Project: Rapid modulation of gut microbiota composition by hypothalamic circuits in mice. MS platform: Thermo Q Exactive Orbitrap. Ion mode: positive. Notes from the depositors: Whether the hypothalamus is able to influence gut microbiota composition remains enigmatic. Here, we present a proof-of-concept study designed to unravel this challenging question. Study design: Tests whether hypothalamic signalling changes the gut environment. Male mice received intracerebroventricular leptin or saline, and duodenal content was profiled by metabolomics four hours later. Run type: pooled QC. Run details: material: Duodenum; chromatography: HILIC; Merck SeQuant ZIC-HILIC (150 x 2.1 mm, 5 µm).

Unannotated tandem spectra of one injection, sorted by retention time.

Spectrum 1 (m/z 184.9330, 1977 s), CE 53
#Peak m/z,RA
50.5248,0.451
61.4258,0.480
62.3036,0.562
62.8136,0.511
66.6665,0.551
92.0029,1.000
96.6835,0.669
125.4612,0.608
129.2548,0.625
156.1487,0.603

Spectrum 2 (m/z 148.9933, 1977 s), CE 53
#Peak m/z,RA
59.9332,0.403
84.0438,0.428
92.0025,1.000
111.0269,0.447

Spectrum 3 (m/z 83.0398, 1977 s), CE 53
#Peak m/z,RA
52.1822,0.946
58.5599,1.000
62.6422,0.865
63.4007,0.803

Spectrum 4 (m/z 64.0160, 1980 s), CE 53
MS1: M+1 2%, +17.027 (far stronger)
#Peak m/z,RA
50.9874,0.507
64.0187,1.000

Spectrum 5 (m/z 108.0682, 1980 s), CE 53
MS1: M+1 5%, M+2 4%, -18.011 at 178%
#Peak m/z,RA
57.8856,0.855
81.9789,0.983
88.4403,1.000

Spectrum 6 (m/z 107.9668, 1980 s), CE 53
#Peak m/z,RA
50.7008,0.675
69.2216,1.000
77.3421,0.818
97.4980,0.953
99.5712,0.951
